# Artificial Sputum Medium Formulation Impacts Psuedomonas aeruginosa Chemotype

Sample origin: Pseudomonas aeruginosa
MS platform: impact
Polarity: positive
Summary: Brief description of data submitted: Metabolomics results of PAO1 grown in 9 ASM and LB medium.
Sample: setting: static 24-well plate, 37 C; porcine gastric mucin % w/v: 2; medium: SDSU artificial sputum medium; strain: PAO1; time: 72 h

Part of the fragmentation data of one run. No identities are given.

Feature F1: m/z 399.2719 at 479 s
strong (>30%): 399.2703
weak (<5%): 84.0791 99.0479 105.0687 111.0796 125.0928 139.1131 149.0361 161.0904 167.1387 173.1015 217.0806 225.1303 236.0987 237.0574 242.1495 254.0465 283.2679 338.9867 339.1228 363.2945 397.4577

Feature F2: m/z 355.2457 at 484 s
strong (>30%): 355.2456
medium (5-30%): 73.0281 95.0866 97.1021 104.9926 121.1000 137.1353 141.1163 163.0748 170.9932 171.0220 234.0467 266.1474 278.1429

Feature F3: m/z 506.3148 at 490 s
strong (>30%): 210.0773 506.3122
medium (5-30%): 211.0849 212.0929 213.0941 236.0955 250.1084 277.2169 295.2277 449.2421 450.2477 491.2940
weak (<5%): 175.1122 197.0704 199.1424 237.0999 251.1163 276.1644 337.0816 421.1548 449.1876 492.3049

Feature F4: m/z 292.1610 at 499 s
strong (>30%): 159.0670
medium (5-30%): 145.0527 163.1001 173.0842 189.1127 221.1319 227.1295 241.1274 255.1229 256.1305 256.1509 269.1381 292.1627
weak (<5%): 137.0542 145.0707 160.0735 174.0861 178.0754 185.0841 202.1253 228.1377 278.1473

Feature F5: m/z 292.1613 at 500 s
strong (>30%): 159.0676
medium (5-30%): 145.0528 160.0737 165.0657 173.0827 189.1151 221.1307 228.1383 255.1267 256.1518 269.1389 292.1602
weak (<5%): 163.0983 209.1251 278.1458

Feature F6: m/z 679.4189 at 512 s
strong (>30%): 679.4179
weak (<5%): 149.1359 171.1392 184.0715 209.0774 219.1763 244.9565 247.2088 288.1963 304.6858 318.2465 321.2352 325.1874 325.2126 339.1717 379.2837 381.2978 420.7376 421.2208 621.4483 657.9315 677.5830

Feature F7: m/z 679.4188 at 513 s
strong (>30%): 679.4185
medium (5-30%): 325.2111
weak (<5%): 97.0323 99.0524 115.0836 131.0467 159.0727 171.1411 184.0740 197.1545 211.0936 232.0614 264.2733 288.1968 301.1733 326.2154 375.2320 379.2824 401.2321 409.2969 410.2885 587.1990

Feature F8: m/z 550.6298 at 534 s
strong (>30%): 550.6281
medium (5-30%): 210.0786 288.2012
weak (<5%): 71.0862 101.0745 119.0830 120.0645 138.0953 174.0524 184.0736 264.2715 265.2745 276.1583 323.6616 363.1696 378.2291 441.1585 467.2010 473.3445 481.2501 540.5930 547.2315

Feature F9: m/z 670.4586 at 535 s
strong (>30%): 670.4531
medium (5-30%): 210.0777 260.1636 283.2697
weak (<5%): 126.0563 144.0638 166.0837 182.1906 212.0830 254.0374 312.3676 315.2236 328.1695 332.1800 378.2630 385.2946 388.2489 415.1693 419.2423 447.2811 536.4327 621.1128

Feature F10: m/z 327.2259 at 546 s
strong (>30%): 98.9847 186.2200 284.2953 327.2276
medium (5-30%): 83.0112 95.0512 121.0139 139.0723 140.0784 145.0445 164.0332 165.0528 173.0205 184.8943 197.0794 199.1356 212.0875 221.0696 223.2120 235.1005 286.1740 310.3122

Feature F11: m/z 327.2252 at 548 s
strong (>30%): 186.2207 285.2979 327.2275
medium (5-30%): 88.0763 97.1036 115.0738 137.0247 139.0739 152.0610 155.0793 158.1468 167.0368 174.9935 175.0123 184.0568 210.0542 227.1475 235.1681 256.1544 284.2928 289.1461 325.2672

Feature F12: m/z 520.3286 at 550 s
strong (>30%): 210.0776 520.3292
medium (5-30%): 80.9474 211.0847 212.0926 236.0909 250.1099 251.1109 260.1649 277.2137 309.2422 381.3005 463.2636 464.2657 482.2469 505.3095 506.3160
weak (<5%): 182.1606 197.0689 264.2715 328.7143 403.3257

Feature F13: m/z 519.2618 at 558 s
strong (>30%): 519.2599
medium (5-30%): 159.0650 210.0786 260.1675 265.2536 363.1695 365.1758 463.2808 463.3143 506.3099
weak (<5%): 139.0776 155.1044 171.1388 218.0809 247.1441 250.1119 251.1174 259.1667 323.1522 449.2272 464.2708 505.3057

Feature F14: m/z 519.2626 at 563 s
strong (>30%): 519.2586
weak (<5%): 123.0393 125.1316 157.0851 189.1600 191.0418 195.1039 197.0712 203.0470 223.0563 235.0789 244.1583 260.1676 261.1680 310.2900 316.2337 351.1527 479.1398 514.3095 517.2601 517.3706 517.4363

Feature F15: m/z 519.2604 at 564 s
strong (>30%): 519.2604
weak (<5%): 71.0863 109.1013 123.0421 123.0832 135.1163 185.0765 197.0799 205.0753 210.0752 211.0902 231.0693 254.0468 260.1623 263.1608 264.1729 280.1178 302.1491 308.1095 315.1196 339.1393 517.3808

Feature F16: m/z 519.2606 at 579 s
strong (>30%): 519.2609
weak (<5%): 105.0701 107.0529 137.0575 155.0714 157.1189 159.0071 177.1639 212.0943 249.0737 249.1058 252.0463 253.0520 254.0390 260.1622 307.1125 319.2248 364.1734 380.4002 384.7697 406.2201 461.3273

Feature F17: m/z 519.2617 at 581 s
strong (>30%): 519.2607
medium (5-30%): 210.0780 260.1642 385.1789 517.3768 517.4225
weak (<5%): 104.0737 123.0421 183.9796 185.1133 197.0817 205.0576 227.0809 252.0484 261.1686 265.1059 267.1317 270.1797 277.1801 336.2180 364.1765 366.1957

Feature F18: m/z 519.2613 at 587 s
strong (>30%): 519.2608
medium (5-30%): 363.1747
weak (<5%): 89.0229 95.0485 136.0751 137.0541 183.0588 193.0537 193.1191 201.1650 209.0752 237.1100 251.1328 253.1072 261.1348 291.1896 364.1756 385.7400 463.3030 464.1975 477.3242 517.3707

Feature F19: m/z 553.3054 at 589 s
strong (>30%): 551.6335 553.3050
medium (5-30%): 236.1254 264.2669 391.2842 419.2383 551.3948
weak (<5%): 72.0800 82.0644 179.0683 197.0814 252.2705 298.3466 307.1110 363.1711 392.2828 444.2908 475.3047 497.2766 549.6431 550.6267 551.2766

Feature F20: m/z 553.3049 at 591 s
strong (>30%): 551.3899 551.6319 553.3036
medium (5-30%): 252.2689 253.1063 264.2692 265.2701 279.1590 307.1142 311.2901 335.2161 363.1676 363.2519 381.2593 391.2816 409.2898 409.3422 413.2664 419.2368 420.2361 511.3005 550.6286

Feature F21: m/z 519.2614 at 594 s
strong (>30%): 240.1373 519.2601
weak (<5%): 136.0607 139.0721 163.0686 183.0672 184.0741 196.1391 198.0940 232.0592 233.1086 241.1418 260.1674 268.1668 307.1057 308.1181 334.3353 347.1749 364.1766 419.2275 517.3345 517.3714

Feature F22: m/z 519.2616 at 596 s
strong (>30%): 240.1372 519.2603
weak (<5%): 132.0976 183.0653 235.1318 237.1932 241.1405 260.1653 281.0595 291.1179 307.1098 363.1770 364.1742 403.2416 420.2375 459.3123 517.3503 517.3832

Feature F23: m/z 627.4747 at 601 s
strong (>30%): 308.2583 377.2804 627.4728
medium (5-30%): 196.1327 233.1897 309.2614 378.2844 525.8983
weak (<5%): 102.0564 234.1940

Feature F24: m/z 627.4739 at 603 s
strong (>30%): 308.2581 377.2810
medium (5-30%): 102.0551 233.1906 309.2617 378.2830 525.8969 526.8995 627.4741
weak (<5%): 119.0370 234.1947 260.1670 310.2657 527.9005 543.9061 545.9087

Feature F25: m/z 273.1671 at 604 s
strong (>30%): 273.1680
medium (5-30%): 95.0837 130.0647 144.9898 158.0619 159.0489 159.0684 161.0827 167.1061 175.0593 186.0554 187.0614 228.1097 232.0632

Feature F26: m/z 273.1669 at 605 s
strong (>30%): 273.1655
medium (5-30%): 144.0490 159.0667 172.0741 175.0635 201.0732 232.0663
weak (<5%): 133.0548 174.0537

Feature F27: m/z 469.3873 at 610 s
strong (>30%): 469.3875
medium (5-30%): 260.1662
weak (<5%): 87.0451 100.0498 107.0873 109.1001 163.0726 179.1096 181.0828 182.1116 204.1005 205.1069 230.1228 232.0592 245.1682 265.1411 288.1935 313.2672 314.2067 326.1706 399.2732 467.5359

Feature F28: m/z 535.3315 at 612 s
strong (>30%): 307.1084 363.1704 497.2780
medium (5-30%): 251.0462 282.2773 308.1124 364.1759 419.2350 420.2372 441.2125 457.3495 475.2969
weak (<5%): 252.0461 477.3017 498.2859

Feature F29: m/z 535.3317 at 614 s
strong (>30%): 307.1089 363.1709 419.2339 497.2800
medium (5-30%): 251.0458 282.2778 308.1128 364.1745 420.2403 475.2975 476.3034 498.2813
weak (<5%): 252.0512 299.3038 365.1797 421.2430 441.2224 457.3529

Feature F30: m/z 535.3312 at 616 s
strong (>30%): 307.1079 363.1713 364.1737 419.2344 497.2787
medium (5-30%): 251.0472 282.2777 308.1139 420.2383 441.2152 475.2991 476.2986 498.2820
weak (<5%): 281.2913 365.1803 457.3501

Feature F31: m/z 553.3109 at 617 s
strong (>30%): 307.1095 363.1707 419.2343
medium (5-30%): 251.0466 264.2664 282.2773 296.2589 308.1118 313.2871 364.1763 420.2392 475.2945 551.6337
weak (<5%): 79.0219 260.1636 297.2614 301.2116 307.2053 365.1801 441.1470 550.6426

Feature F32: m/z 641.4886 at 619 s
strong (>30%): 102.0547 233.1893 391.2952 641.4902
medium (5-30%): 103.0618 234.1916 243.1413 243.1660 264.1235 282.2751 334.2366 335.2499 363.1811 392.2977 452.3263
weak (<5%): 107.0854 141.0899 237.1105 283.1299 333.2024 415.2691 559.4224

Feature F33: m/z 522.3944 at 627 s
strong (>30%): 240.1378 260.1634
medium (5-30%): 95.0854 143.0113 241.1419 242.1480 256.2604 258.1505 259.1482 261.1690 262.1709 263.1254 265.0045 268.1705 270.3114 273.2207 291.1516 295.1924 296.1628 363.1715 441.3538 520.2686

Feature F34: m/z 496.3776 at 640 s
strong (>30%): 232.1320 260.1628
medium (5-30%): 159.0674 233.1350 261.1670
weak (<5%): 262.1730

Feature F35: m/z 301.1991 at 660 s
strong (>30%): 301.1977
medium (5-30%): 119.0852 140.0730 175.0976 189.0895
weak (<5%): 147.1167

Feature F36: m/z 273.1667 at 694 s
strong (>30%): 273.1646
medium (5-30%): 159.0647 172.0753 232.0601

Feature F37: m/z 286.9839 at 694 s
strong (>30%): 146.0581 175.0620 176.0692 186.0542
medium (5-30%): 92.0502 100.0738 135.0817 141.0900 147.0689 160.0331 171.0672 174.0538 187.0611 188.0718 189.0690 197.1147 201.0820 204.9833 210.0762 240.2349 244.1708 285.2904

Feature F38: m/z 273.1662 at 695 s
strong (>30%): 273.1654
medium (5-30%): 107.9622 133.1089 144.9929 148.0861 159.0665 172.0795 175.0620 216.1023 230.1347 232.0545

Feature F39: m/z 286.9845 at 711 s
strong (>30%): 175.0618 186.0535 188.0714
medium (5-30%): 120.0991 147.0634 148.0764 159.0705 162.0587 176.0670 187.0568 195.0930 200.0720 200.1055 210.0784 229.1036 240.2334 241.2274

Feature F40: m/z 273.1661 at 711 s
strong (>30%): 232.0598 273.1660
medium (5-30%): 157.0202 161.0623 172.0746 186.0826 187.0567 202.0902 212.0738

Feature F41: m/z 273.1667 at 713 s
strong (>30%): 273.1647
medium (5-30%): 144.9948 145.0062 159.0649 164.1398 172.0777 230.1383 232.0609 271.1557

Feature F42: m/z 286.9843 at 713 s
strong (>30%): 175.0611 186.0535
medium (5-30%): 100.0767 105.0700 147.0668 156.0768 163.0623 176.0675 188.0702 201.1492 210.0805 229.0948 240.2726 285.1949 285.3329

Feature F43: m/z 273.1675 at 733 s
strong (>30%): 273.1670
medium (5-30%): 107.0906 132.0475 146.0553 175.1441 184.0036 187.0615 230.1379 232.0603
weak (<5%): 146.9411

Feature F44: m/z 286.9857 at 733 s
strong (>30%): 165.1019 175.0615 176.0668 186.0548 188.0699 200.0746
medium (5-30%): 240.2390 285.3287

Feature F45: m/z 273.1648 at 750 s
strong (>30%): 232.0604 273.1649
medium (5-30%): 103.0206 128.0589 144.9936 145.0154 146.0600 159.0659 211.2111 250.0698

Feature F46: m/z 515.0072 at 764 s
strong (>30%): 104.9919 186.9942 268.9977
weak (<5%): 187.9982 270.0014

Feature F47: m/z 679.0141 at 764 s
strong (>30%): 186.9941 268.9973
medium (5-30%): 104.9920 270.0014 433.0033
weak (<5%): 351.0013

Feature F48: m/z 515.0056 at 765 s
strong (>30%): 104.9916 186.9938 268.9971
weak (<5%): 187.9978 270.0015

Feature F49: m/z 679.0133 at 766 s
strong (>30%): 186.9944 268.9969
medium (5-30%): 104.9917 270.0009 433.0052
weak (<5%): 210.0501 350.9998

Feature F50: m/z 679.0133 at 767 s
strong (>30%): 186.9939 268.9971
medium (5-30%): 104.9918 433.0049
weak (<5%): 187.9987 270.0001 351.0005

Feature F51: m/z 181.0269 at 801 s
strong (>30%): 98.9754
medium (5-30%): 91.0551 103.0036 116.9857 121.0587 123.0447 136.0751

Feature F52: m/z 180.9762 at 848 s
strong (>30%): 98.9754
medium (5-30%): 70.9603 72.0788 86.0959 102.9692 115.0363 116.9856 122.9491 140.9526 142.0361 158.9811
weak (<5%): 84.9387 101.0049 119.0490 122.0097 132.9585 152.8718 167.9841

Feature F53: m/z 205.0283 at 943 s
strong (>30%): 145.0071
medium (5-30%): 82.9956 102.9687 102.9988 105.0656 121.0068 124.9381 131.9620 132.9969 141.0117 146.0148 147.0116 163.0200 164.0252 183.0203
